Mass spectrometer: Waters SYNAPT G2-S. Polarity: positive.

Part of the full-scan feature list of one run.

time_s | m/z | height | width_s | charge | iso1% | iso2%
349 | 539.3456 | 1.2e3 | 17 | - | - | -
349 | 240.0884 | 1.1e3 | 17 | - | - | -
349 | 759.5678 | 1.1e3 | 88 | - | - | -
349 | 665.3590 | 1.1e3 | 26 | - | - | -
349 | 125.0708 | 1.0e3 | 38 | - | - | -
349 | 111.0918 | 9.6e2 | 42 | - | - | -
349 | 476.3046 | 8.4e2 | 29 | - | - | -
349 | 369.3834 | 8.0e2 | 24 | - | - | -
349 | 311.2005 | 7.2e2 | 21 | - | - | -
352 | 426.3193 | 8.7e3 | 21 | 1 | 37 | -
352 | 505.2063 | 8.5e3 | 17 | 1 | 26 | 25
352 | 213.1637 | 7.4e3 | 21 | - | - | -
352 | 245.1532 | 6.8e3 | 21 | - | - | -
352 | 116.0707 | 5.7e3 | 38 | - | - | -
352 | 241.1951 | 5.1e3 | 17 | - | - | -
352 | 839.5607 | 4.1e3 | 14 | - | - | -
352 | 259.1690 | 4.1e3 | 26 | - | - | -
352 | 273.1842 | 4.0e3 | 21 | - | - | -
352 | 187.1463 | 3.9e3 | 21 | - | - | -
352 | 255.2096 | 3.2e3 | 21 | - | - | -
352 | 313.2160 | 3.2e3 | 33 | - | - | -
352 | 543.1618 | 3.0e3 | 26 | - | - | -
352 | 319.1749 | 2.5e3 | 22 | - | - | -
352 | 489.2338 | 2.4e3 | 21 | - | - | -
352 | 299.1994 | 2.0e3 | 17 | - | - | -
352 | 215.1788 | 1.9e3 | 59 | - | - | -
352 | 254.2019 | 1.9e3 | 43 | - | - | -
352 | 673.3536 | 1.8e3 | 38 | - | - | -
352 | 287.1997 | 1.7e3 | 47 | - | - | -
352 | 485.2052 | 1.6e3 | 47 | - | - | -
352 | 507.2613 | 1.5e3 | 42 | - | - | -
352 | 295.2405 | 1.5e3 | 22 | - | - | -
352 | 221.1530 | 1.4e3 | 21 | - | - | -
352 | 399.2539 | 1.2e3 | 38 | - | - | -
352 | 285.3339 | 1.1e3 | 67 | - | - | -
352 | 112.8959 | 1.1e3 | 34 | - | - | -
352 | 515.5363 | 1.1e3 | 93 | - | - | -
352 | 280.1904 | 9.2e2 | 24 | - | - | -
352 | 215.1401 | 9.1e2 | 34 | - | - | -
352 | 149.1323 | 9.1e2 | 34 | - | - | -
357 | 304.2111 | 9.3e3 | 37 | 1 | 18 | -
357 | 229.1546 | 7.1e3 | 34 | 1 | 18 | -
357 | 393.2391 | 4.3e3 | 16 | - | - | -
357 | 447.0905 | 3.2e3 | 26 | - | - | -
357 | 271.0601 | 2.9e3 | 26 | - | - | -
357 | 516.2471 | 2.3e3 | 26 | - | - | -
357 | 560.2741 | 2.2e3 | 26 | - | - | -
357 | 472.2203 | 2.1e3 | 21 | - | - | -
357 | 469.2310 | 2.0e3 | 26 | - | - | -
357 | 646.3293 | 1.9e3 | 80 | - | - | -
357 | 554.2041 | 1.8e3 | 21 | - | - | -
357 | 346.3094 | 1.3e3 | 173 | - | - | -
357 | 687.3287 | 1.1e3 | 38 | - | - | -
357 | 144.1020 | 1.1e3 | 21 | - | - | -
361 | 266.1386 | 3.7e3 | 21 | - | - | -
361 | 187.1085 | 2.7e3 | 12 | - | - | -
361 | 377.9652 | 1.9e3 | 21 | - | - | -
361 | 384.1681 | 1.9e3 | 16 | - | - | -
361 | 321.1309 | 1.5e3 | 59 | - | - | -
361 | 217.1044 | 1.4e3 | 71 | - | - | -
361 | 489.3172 | 1.1e3 | 42 | - | - | -
361 | 670.3348 | 8.4e2 | 21 | - | - | -
364 | 246.1233 | 5.8e3 | 21 | 1 | 17 | -
364 | 176.1283 | 2.7e3 | 16 | - | - | -
364 | 361.3313 | 2.3e3 | 21 | - | - | -
364 | 251.1372 | 1.8e3 | 24 | - | - | -
364 | 365.1561 | 1.8e3 | 62 | - | - | -
364 | 598.3320 | 1.7e3 | 50 | - | - | -
364 | 595.3214 | 1.3e3 | 38 | - | - | -
364 | 277.1043 | 1.1e3 | 47 | - | - | -
364 | 341.2476 | 1.1e3 | 21 | - | - | -
364 | 439.1937 | 8.5e2 | 33 | - | - | -
364 | 688.1920 | 6.4e2 | 33 | - | - | -
369 | 430.2936 | 8.9e3 | 34 | - | - | -
369 | 625.3603 | 7.7e3 | 12 | - | - | -
369 | 302.1953 | 6.8e3 | 26 | - | - | -
369 | 165.1024 | 5.7e3 | 13 | - | - | -
369 | 647.3416 | 3.9e3 | 33 | - | - | -
369 | 689.3265 | 3.4e3 | 38 | - | - | -
369 | 127.1230 | 2.6e3 | 17 | - | - | -
369 | 439.3186 | 2.4e3 | 12 | - | - | -
369 | 261.1271 | 2.0e3 | 21 | - | - | -
369 | 525.3714 | 2.0e3 | 17 | - | - | -
369 | 526.2539 | 1.6e3 | 29 | - | - | -
369 | 132.1020 | 1.4e3 | 17 | - | - | -
369 | 752.2318 | 1.3e3 | 50 | - | - | -
369 | 421.3072 | 1.3e3 | 33 | - | - | -
369 | 285.1235 | 1.3e3 | 26 | - | - | -
369 | 667.2808 | 1.1e3 | 17 | - | - | -
369 | 155.1180 | 9.7e2 | 26 | - | - | -
369 | 327.2002 | 9.6e2 | 58 | - | - | -
369 | 489.2842 | 8.8e2 | 21 | - | - | -
369 | 663.2714 | 7.4e2 | 29 | - | - | -
369 | 389.2669 | 7.4e2 | 38 | - | - | -
369 | 489.3047 | 6.3e2 | 22 | - | - | -
373 | 679.3585 | 9.7e3 | 26 | - | - | -
373 | 528.2694 | 9.5e3 | 17 | - | - | -
373 | 592.2614 | 9.2e3 | 17 | - | - | -
373 | 584.2359 | 8.8e3 | 17 | - | - | -
373 | 508.3011 | 7.0e3 | 17 | - | - | -
373 | 568.2607 | 5.8e3 | 17 | - | - | -
373 | 106.0499 | 5.2e3 | 17 | - | - | -
373 | 564.2661 | 4.7e3 | 24 | - | - | -
373 | 441.2382 | 3.9e3 | 22 | - | - | -
373 | 311.2370 | 3.5e3 | 17 | - | - | -
373 | 465.2380 | 2.8e3 | 21 | - | - | -
373 | 244.1542 | 2.2e3 | 29 | - | - | -
378 | 287.2357 | 4.5e3 | 17 | - | - | -
378 | 697.2114 | 4.3e3 | 21 | - | - | -
378 | 317.0625 | 3.9e3 | 17 | - | - | -
378 | 677.2436 | 3.2e3 | 26 | - | - | -
378 | 597.3323 | 2.9e3 | 21 | - | - | -
378 | 544.2643 | 2.6e3 | 22 | - | - | -
378 | 335.0730 | 2.4e3 | 26 | - | - | -
378 | 421.2685 | 2.3e3 | 12 | - | - | -
378 | 779.1462 | 1.2e3 | 62 | - | - | -
378 | 629.3054 | 1.2e3 | 26 | - | - | -
378 | 527.2495 | 7.4e2 | 38 | - | - | -
382 | 269.0876 | 9.4e3 | 17 | - | - | -
382 | 581.3056 | 8.5e3 | 17 | - | - | -
382 | 120.0192 | 8.1e3 | 17 | - | - | -
382 | 235.0135 | 6.5e3 | 21 | - | - | -
382 | 563.2973 | 6.4e3 | 17 | 1 | 40 | -
382 | 635.1339 | 5.3e3 | 17 | - | - | -
382 | 153.0406 | 3.8e3 | 17 | - | - | -
382 | 605.3068 | 2.7e3 | 29 | - | - | -
382 | 637.2718 | 2.6e3 | 26 | - | - | -
382 | 327.1403 | 2.4e3 | 21 | - | - | -
382 | 322.0536 | 2.1e3 | 17 | - | - | -
382 | 367.0556 | 2.0e3 | 21 | - | - | -
382 | 219.0359 | 2.0e3 | 17 | - | - | -
382 | 651.0360 | 2.0e3 | 17 | - | - | -
382 | 480.2682 | 1.8e3 | 21 | - | - | -
386 | 555.2927 | 9.6e3 | 21 | - | - | -
386 | 537.2798 | 9.2e3 | 21 | - | - | -
386 | 305.1602 | 8.7e3 | 16 | - | - | -
386 | 504.2693 | 6.3e3 | 38 | - | - | -
386 | 619.0853 | 3.6e3 | 21 | - | - | -
386 | 595.2813 | 3.3e3 | 21 | - | - | -
386 | 488.2961 | 3.0e3 | 38 | - | - | -
386 | 314.2759 | 3.0e3 | 16 | - | - | -
386 | 581.1289 | 2.5e3 | 16 | - | - | -
386 | 597.1044 | 2.4e3 | 17 | - | - | -
386 | 642.1506 | 1.8e3 | 43 | - | - | -
386 | 393.2398 | 1.6e3 | 17 | - | - | -
386 | 619.2823 | 7.7e2 | 21 | - | - | -
390 | 165.1021 | 6.7e3 | 17 | - | - | -
390 | 313.0512 | 4.5e3 | 29 | - | - | -
390 | 290.1958 | 4.0e3 | 16 | - | - | -
390 | 445.2344 | 2.5e3 | 38 | - | - | -
390 | 346.9975 | 2.0e3 | 29 | - | - | -
390 | 599.2685 | 1.3e3 | 21 | - | - | -
390 | 555.2384 | 1.2e3 | 21 | - | - | -
390 | 331.0232 | 1.1e3 | 33 | - | - | -
390 | 775.3734 | 7.0e2 | 29 | - | - | -
394 | 176.0377 | 3.8e3 | 16 | - | - | -
394 | 431.2977 | 2.6e3 | 50 | - | - | -
394 | 467.1867 | 1.9e3 | 24 | - | - | -
394 | 416.2617 | 1.8e3 | 101 | - | - | -
394 | 251.1378 | 1.5e3 | 33 | - | - | -
394 | 271.2032 | 8.1e2 | 29 | - | - | -
399 | 204.0331 | 6.9e3 | 14 | - | - | -
399 | 241.9980 | 5.1e3 | 14 | - | - | -
399 | 210.0500 | 5.1e3 | 14 | - | - | -
399 | 149.0598 | 4.9e3 | 21 | - | - | -
399 | 354.1840 | 4.5e3 | 37 | - | - | -
399 | 633.3000 | 4.1e3 | 17 | 1 | 32 | -
399 | 398.1735 | 4.0e3 | 21 | - | - | -
399 | 464.2792 | 3.6e3 | 38 | - | - | -
399 | 283.1222 | 3.5e3 | 21 | - | - | -
399 | 538.2817 | 3.0e3 | 29 | - | - | -
399 | 288.1796 | 2.4e3 | 21 | - | - | -
399 | 423.1604 | 2.4e3 | 21 | - | - | -
399 | 359.2397 | 2.3e3 | 21 | - | - | -
399 | 379.1352 | 2.2e3 | 14 | - | - | -
399 | 721.5038 | 2.0e3 | 24 | - | - | -
399 | 617.3302 | 1.7e3 | 17 | - | - | -
399 | 456.3305 | 1.6e3 | 26 | - | - | -
399 | 458.3454 | 1.3e3 | 29 | - | - | -
402 | 185.0975 | 9.1e3 | 29 | - | - | -
402 | 191.0851 | 7.8e3 | 12 | - | - | -
402 | 694.1469 | 7.5e3 | 14 | - | - | -
402 | 256.0971 | 7.2e3 | 17 | - | - | -
402 | 319.2416 | 6.3e3 | 21 | - | - | -
402 | 710.1213 | 3.9e3 | 21 | - | - | -
402 | 155.0821 | 3.7e3 | 29 | - | - | -
402 | 644.1615 | 3.2e3 | 21 | - | - | -
402 | 282.0481 | 3.1e3 | 33 | - | - | -
402 | 502.2596 | 2.9e3 | 17 | - | - | -
402 | 547.3548 | 2.8e3 | 14 | - | - | -
402 | 280.1175 | 2.5e3 | 17 | - | - | -
402 | 465.2826 | 2.3e3 | 21 | - | - | -
402 | 643.1608 | 2.2e3 | 24 | - | - | -
402 | 518.2311 | 2.0e3 | 17 | - | - | -
402 | 522.3539 | 1.9e3 | 54 | - | - | -
402 | 592.2086 | 1.9e3 | 26 | - | - | -
402 | 303.1690 | 1.8e3 | 17 | - | - | -
402 | 126.0230 | 1.6e3 | 29 | - | - | -
402 | 215.1397 | 1.3e3 | 34 | - | - | -
402 | 751.2314 | 1.1e3 | 22 | - | - | -
402 | 585.2849 | 1.0e3 | 42 | - | - | -
407 | 132.0808 | 8.8e3 | 13 | 1 | 11 | -
407 | 143.0727 | 8.2e3 | 13 | - | - | -
407 | 142.0654 | 7.9e3 | 17 | - | - | -
407 | 431.0952 | 6.3e3 | 17 | - | - | -
407 | 255.0651 | 6.1e3 | 17 | - | - | -
407 | 104.1071 | 5.6e3 | 17 | - | - | -
407 | 179.0678 | 5.4e3 | 24 | - | - | -
407 | 333.0666 | 4.5e3 | 24 | - | - | -
407 | 115.0543 | 4.0e3 | 13 | - | - | -
407 | 243.0441 | 3.8e3 | 17 | - | - | -
407 | 130.0653 | 3.6e3 | 13 | - | - | -
407 | 117.0574 | 3.5e3 | 13 | - | - | -
407 | 249.0610 | 2.9e3 | 21 | - | - | -
407 | 227.0795 | 2.7e3 | 13 | - | - | -
407 | 160.0758 | 2.5e3 | 13 | - | - | -
407 | 633.3066 | 2.2e3 | 22 | 1 | 60 | -
407 | 432.1368 | 1.9e3 | 17 | - | - | -
407 | 125.0710 | 1.4e3 | 29 | - | - | -
407 | 370.0991 | 1.1e3 | 24 | - | - | -
411 | 353.1825 | 7.0e3 | 12 | - | - | -
411 | 475.1696 | 2.8e3 | 21 | - | - | -
411 | 112.1123 | 2.8e3 | 12 | - | - | -
411 | 141.0664 | 2.4e3 | 21 | - | - | -
411 | 192.0661 | 1.7e3 | 21 | - | - | -
411 | 361.0617 | 1.4e3 | 24 | - | - | -
411 | 222.1695 | 1.1e3 | 84 | - | - | -
411 | 188.1282 | 5.4e2 | 38 | - | - | -
416 | 281.0084 | 5.2e3 | 21 | - | - | -
416 | 553.2938 | 1.8e3 | 26 | - | - | -
416 | 807.5701 | 1.1e3 | 42 | - | - | -
416 | 551.6285 | 1.1e3 | 62 | - | - | -
416 | 558.2987 | 1.0e3 | 38 | - | - | -
416 | 783.5705 | 8.4e2 | 33 | - | - | -
416 | 211.1440 | 6.1e2 | 50 | - | - | -
419 | 323.1247 | 9.9e3 | 24 | - | - | -
419 | 332.2055 | 9.1e3 | 26 | 1 | 20 | -
419 | 278.1319 | 6.9e3 | 12 | - | - | -
419 | 214.0924 | 5.5e3 | 12 | - | - | -
419 | 208.0131 | 5.3e3 | 21 | - | - | -
419 | 112.8962 | 5.1e3 | 16 | - | - | -
419 | 134.1176 | 4.2e3 | 38 | - | - | -
419 | 436.1285 | 4.1e3 | 38 | - | - | -
419 | 432.2365 | 3.5e3 | 21 | - | - | -
419 | 176.0657 | 3.5e3 | 24 | - | - | -
419 | 279.1339 | 2.4e3 | 16 | - | - | -
419 | 170.0486 | 2.2e3 | 24 | - | - | -
419 | 470.1827 | 2.2e3 | 21 | - | - | -
419 | 114.8933 | 2.0e3 | 21 | - | - | -
419 | 285.1802 | 2.0e3 | 26 | - | - | -
419 | 266.1602 | 2.0e3 | 21 | - | - | -
419 | 307.1471 | 1.7e3 | 29 | - | - | -
419 | 365.1268 | 1.5e3 | 29 | - | - | -
419 | 361.1634 | 1.5e3 | 33 | - | - | -
419 | 631.2844 | 1.4e3 | 29 | - | - | -
419 | 555.2431 | 1.2e3 | 21 | - | - | -
419 | 147.0763 | 1.2e3 | 34 | - | - | -
419 | 285.3335 | 1.0e3 | 63 | - | - | -
419 | 317.0725 | 9.8e2 | 21 | - | - | -
419 | 673.3366 | 7.7e2 | 33 | - | - | -
419 | 615.3134 | 7.1e2 | 29 | - | - | -
419 | 368.4233 | 6.7e2 | 58 | - | - | -
423 | 357.2485 | 6.1e3 | 21 | - | - | -
423 | 360.0767 | 5.0e3 | 12 | - | - | -
423 | 285.1653 | 4.1e3 | 24 | - | - | -
423 | 247.1841 | 3.8e3 | 16 | - | - | -
423 | 381.2503 | 3.7e3 | 16 | - | - | -
423 | 126.0549 | 3.6e3 | 17 | - | - | -
423 | 558.2915 | 3.5e3 | 12 | 1 | 25 | -
423 | 562.3239 | 3.3e3 | 16 | - | - | -
423 | 150.0771 | 3.3e3 | 12 | - | - | -
423 | 200.1755 | 2.8e3 | 33 | - | - | -
423 | 155.0816 | 2.8e3 | 16 | - | - | -
423 | 168.0658 | 2.5e3 | 12 | - | - | -
423 | 298.1851 | 2.0e3 | 26 | - | - | -
423 | 409.2804 | 1.9e3 | 21 | - | - | -
423 | 239.1136 | 1.8e3 | 21 | - | - | -
423 | 190.1432 | 1.7e3 | 33 | - | - | -
423 | 546.3514 | 1.6e3 | 29 | - | - | -
423 | 162.1124 | 1.5e3 | 33 | - | - | -
423 | 780.4591 | 1.5e3 | 17 | - | - | -
423 | 129.1021 | 1.4e3 | 41 | - | - | -
423 | 122.0714 | 1.3e3 | 26 | - | - | -
423 | 194.1167 | 1.3e3 | 29 | - | - | -
423 | 204.1124 | 1.2e3 | 16 | - | - | -
423 | 577.2780 | 1.2e3 | 21 | - | - | -
423 | 497.2338 | 1.0e3 | 93 | - | - | -
423 | 541.2608 | 9.8e2 | 100 | - | - | -
423 | 503.1051 | 8.1e2 | 43 | - | - | -
428 | 251.0082 | 7.0e3 | 14 | - | - | -
428 | 430.3147 | 6.6e3 | 17 | - | - | -
428 | 520.3365 | 4.9e3 | 50 | 1 | 31 | -
428 | 144.0655 | 4.7e3 | 17 | - | - | -
428 | 495.2364 | 4.5e3 | 17 | - | - | -
428 | 186.0760 | 4.0e3 | 17 | - | - | -
428 | 212.9783 | 4.0e3 | 14 | - | - | -
428 | 375.2221 | 4.0e3 | 21 | - | - | -
428 | 591.3151 | 3.8e3 | 21 | - | - | -
428 | 183.0766 | 3.6e3 | 21 | - | - | -
428 | 203.1028 | 3.3e3 | 21 | - | - | -
428 | 568.3373 | 3.0e3 | 26 | - | - | -
428 | 560.3080 | 2.8e3 | 16 | - | - | -
428 | 518.3193 | 2.8e3 | 16 | - | - | -
428 | 582.2923 | 2.7e3 | 12 | - | - | -
428 | 468.2795 | 2.6e3 | 17 | - | - | -
428 | 544.3370 | 2.5e3 | 26 | - | - | -
428 | 606.2903 | 2.2e3 | 16 | - | - | -
428 | 409.1819 | 1.9e3 | 112 | - | - | -
428 | 395.1664 | 1.5e3 | 33 | - | - | -
428 | 213.1239 | 1.4e3 | 29 | - | - | -
428 | 375.0987 | 1.4e3 | 17 | - | - | -
428 | 453.2088 | 1.4e3 | 100 | - | - | -
428 | 542.3195 | 1.3e3 | 14 | - | - | -
428 | 717.3661 | 1.1e3 | 26 | - | - | -
428 | 290.2068 | 1.1e3 | 59 | - | - | -
428 | 102.0912 | 9.5e2 | 29 | - | - | -
432 | 373.2720 | 5.6e3 | 21 | - | - | -
432 | 356.2652 | 5.4e3 | 17 | - | - | -
432 | 297.1774 | 4.7e3 | 21 | - | - | -
432 | 565.1599 | 2.9e3 | 24 | - | - | -
432 | 178.1437 | 2.7e3 | 55 | - | - | -
432 | 176.1278 | 2.5e3 | 24 | - | - | -
432 | 549.1878 | 2.1e3 | 29 | - | - | -
432 | 355.1854 | 1.9e3 | 41 | - | - | -
432 | 347.3142 | 1.5e3 | 25 | - | - | -
432 | 168.0879 | 1.4e3 | 41 | - | - | -
432 | 154.0843 | 1.1e3 | 45 | - | - | -
437 | 189.1346 | 4.4e3 | 17 | - | - | -
437 | 252.0509 | 2.1e3 | 29 | - | - | -
437 | 348.2385 | 1.5e3 | 17 | - | - | -
437 | 515.5341 | 8.5e2 | 29 | - | - | -
440 | 132.1020 | 9.0e3 | 20 | - | - | -
440 | 153.0595 | 7.4e3 | 12 | - | - | -
440 | 235.1650 | 7.1e3 | 16 | - | - | -
440 | 159.0651 | 5.0e3 | 20 | - | - | -
440 | 360.0091 | 3.6e3 | 12 | - | - | -
440 | 344.0370 | 3.6e3 | 12 | - | - | -
440 | 176.0921 | 2.2e3 | 25 | - | - | -
440 | 174.0390 | 2.2e3 | 12 | - | - | -
440 | 359.1308 | 1.3e3 | 20 | - | - | -
440 | 397.0847 | 9.1e2 | 16 | - | - | -
445 | 213.1580 | 2.2e3 | 16 | - | - | -
445 | 118.1854 | 6.1e2 | 24 | - | - | -
445 | 687.2073 | 5.7e2 | 41 | - | - | -
449 | 311.1307 | 2.3e3 | 12 | - | - | -
449 | 822.9385 | 2.0e3 | 12 | - | - | -
449 | 350.1206 | 1.7e3 | 12 | - | - | -
449 | 124.0243 | 1.6e3 | 58 | - | - | -
449 | 264.1227 | 1.2e3 | 12 | - | - | -
449 | 375.1042 | 1.0e3 | 29 | - | - | -
449 | 104.0531 | 8.6e2 | 20 | - | - | -
449 | 439.1916 | 8.5e2 | 44 | - | - | -
449 | 629.3102 | 6.8e2 | 36 | - | - | -
449 | 155.0830 | 6.1e2 | 20 | - | - | -
449 | 286.1757 | 5.8e2 | 37 | - | - | -
449 | 415.0369 | 5.0e2 | 24 | - | - | -
452 | 240.1089 | 8.5e3 | 15 | - | - | -
452 | 238.0934 | 5.7e3 | 12 | - | - | -
452 | 196.0828 | 4.3e3 | 12 | - | - | -
452 | 357.2769 | 4.2e3 | 20 | 1 | 21 | -
452 | 220.0824 | 3.2e3 | 12 | - | - | -
452 | 171.0766 | 2.6e3 | 12 | - | - | -
452 | 176.8752 | 1.6e3 | 24 | - | - | -
452 | 835.2238 | 1.2e3 | 20 | - | - | -
452 | 292.2018 | 1.2e3 | 32 | - | - | -
452 | 327.1991 | 8.0e2 | 32 | - | - | -
452 | 160.9014 | 7.5e2 | 29 | - | - | -
452 | 611.1885 | 6.9e2 | 42 | - | - | -
465 | 648.2718 | 9.7e2 | 12 | - | - | -
469 | 433.2468 | 6.9e3 | 13 | - | - | -
469 | 813.0230 | 4.8e3 | 16 | - | - | -
469 | 848.9885 | 3.0e3 | 12 | - | - | -
469 | 178.1436 | 2.1e3 | 33 | - | - | -
469 | 479.2576 | 1.8e3 | 12 | - | - | -
469 | 222.1695 | 1.0e3 | 24 | - | - | -
469 | 613.1624 | 4.7e2 | 24 | - | - | -
474 | 523.0448 | 7.1e3 | 16 | - | - | -
474 | 415.9988 | 6.5e3 | 12 | - | - | -
474 | 795.0553 | 6.0e3 | 16 | - | - | -
474 | 244.1110 | 5.0e3 | 16 | - | - | -
474 | 148.0039 | 4.6e3 | 16 | - | - | -
474 | 273.0035 | 2.0e3 | 21 | - | - | -
474 | 303.2314 | 1.2e3 | 29 | - | - | -
474 | 127.0189 | 8.3e2 | 17 | - | - | -
474 | 459.4739 | 6.3e2 | 17 | - | - | -
474 | 147.9912 | 6.2e2 | 20 | - | - | -
474 | 170.0955 | 4.1e2 | 41 | - | - | -
477 | 163.9687 | 6.5e3 | 46 | - | - | -
477 | 634.3128 | 4.5e3 | 16 | - | - | -
477 | 184.0604 | 2.1e3 | 12 | - | - | -
477 | 514.5319 | 1.9e3 | 42 | 1 | 41 | -
477 | 290.2060 | 1.2e3 | 24 | - | - | -
477 | 272.1973 | 1.2e3 | 29 | - | - | -
477 | 293.1198 | 1.0e3 | 34 | - | - | -
477 | 189.0175 | 1.0e3 | 38 | - | - | -
477 | 178.0870 | 6.7e2 | 17 | - | - | -
477 | 133.0855 | 6.3e2 | 21 | - | - | -
477 | 177.1124 | 4.9e2 | 24 | - | - | -
477 | 673.3426 | 4.8e2 | 20 | - | - | -
481 | 157.0971 | 7.6e3 | 24 | - | - | -
